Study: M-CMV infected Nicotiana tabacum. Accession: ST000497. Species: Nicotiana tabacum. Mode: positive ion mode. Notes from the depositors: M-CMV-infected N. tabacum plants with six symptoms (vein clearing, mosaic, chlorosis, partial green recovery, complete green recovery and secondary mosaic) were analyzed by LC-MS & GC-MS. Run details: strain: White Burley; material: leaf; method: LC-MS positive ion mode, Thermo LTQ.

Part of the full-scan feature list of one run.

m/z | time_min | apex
165.2 | 3.61 | 5.9e4
579.2 | 3.61 | 5.5e4
415.4 | 3.61 | 5.0e4
228.0 | 3.61 | 4.9e4
520.3 | 3.61 | 4.8e4
509.1 | 3.61 | 4.4e4
412.9 | 3.61 | 4.1e4
448.3 | 3.61 | 4.0e4
414.3 | 3.61 | 3.0e4
867.9 | 3.61 | 2.4e4
319.2 | 3.61 | 2.0e4
453.3 | 3.61 | 1.8e4
832.3 | 3.61 | 1.7e4
348.3 | 3.61 | 1.6e4
321.0 | 3.61 | 1.5e4
283.3 | 3.61 | 1.5e4
537.3 | 3.61 | 1.5e4
724.1 | 3.61 | 1.4e4
795.1 | 3.61 | 1.4e4
373.4 | 3.61 | 1.4e4
369.0 | 3.61 | 1.4e4
437.3 | 3.61 | 1.4e4
436.4 | 3.61 | 1.3e4
381.4 | 3.61 | 4.9e4
445.1 | 3.61 | 4.6e4
609.7 | 3.61 | 4.1e4
449.1 | 3.61 | 3.4e4
516.4 | 3.61 | 2.5e4
347.2 | 3.61 | 1.9e4
337.3 | 3.61 | 1.9e4
456.6 | 3.61 | 1.7e4
421.2 | 3.61 | 1.7e4
827.3 | 3.61 | 1.6e4
557.4 | 3.61 | 1.6e4
340.1 | 3.61 | 1.6e4
539.2 | 3.61 | 1.5e4
616.5 | 3.61 | 1.4e4
429.6 | 3.61 | 1.4e4
265.3 | 3.61 | 1.4e4
983.6 | 3.61 | 1.4e4
134.2 | 3.62 | 6.9e4
331.2 | 3.62 | 3.4e4
226.2 | 3.62 | 2.5e4
404.2 | 3.62 | 2.5e4
444.0 | 3.62 | 2.4e4
309.3 | 3.62 | 2.3e4
578.4 | 3.62 | 2.0e4
609.1 | 3.62 | 1.9e4
255.4 | 3.62 | 1.9e4
298.1 | 3.62 | 1.9e4
140.2 | 3.62 | 1.9e4
311.6 | 3.62 | 1.9e4
460.2 | 3.62 | 1.8e4
297.2 | 3.62 | 1.7e4
335.1 | 3.62 | 1.7e4
387.4 | 3.62 | 1.5e4
292.3 | 3.62 | 1.5e4
477.1 | 3.62 | 1.5e4
409.4 | 3.62 | 1.4e4
380.2 | 3.63 | 4.1e4
314.2 | 3.63 | 2.1e4
403.5 | 3.63 | 2.0e4
332.2 | 3.63 | 1.8e4
289.2 | 3.63 | 1.4e4
441.7 | 3.63 | 1.4e4
357.4 | 3.63 | 4.0e4
137.1 | 3.63 | 2.5e4
329.3 | 3.63 | 1.9e4
389.2 | 3.63 | 1.7e4
715.6 | 3.63 | 1.5e4
700.2 | 3.64 | 7.1e4
225.1 | 3.64 | 4.7e4
722.5 | 3.64 | 2.4e4
716.8 | 3.64 | 2.2e4
213.1 | 3.64 | 1.4e4
610.3 | 3.64 | 1.4e4
441.0 | 3.64 | 1.3e4
242.1 | 3.64 | 5.3e4
538.3 | 3.64 | 1.8e4
125.0 | 3.64 | 1.6e4
536.4 | 3.64 | 1.4e4
534.6 | 3.64 | 1.4e4
116.0 | 3.65 | 4.5e4
364.3 | 3.65 | 1.9e4
535.5 | 3.65 | 1.6e4
327.2 | 3.66 | 2.9e4
343.3 | 3.66 | 2.8e4
300.3 | 3.66 | 2.4e4
299.2 | 3.67 | 3.8e4
750.3 | 3.67 | 2.4e4
272.2 | 3.67 | 1.7e4
410.5 | 3.67 | 1.6e4
755.5 | 3.67 | 1.5e4
464.0 | 3.67 | 1.4e4
466.3 | 3.67 | 1.4e4
406.2 | 3.67 | 5.3e4
174.2 | 3.67 | 4.2e4
861.5 | 3.67 | 2.2e4
334.2 | 3.67 | 1.9e4
374.3 | 3.67 | 1.7e4
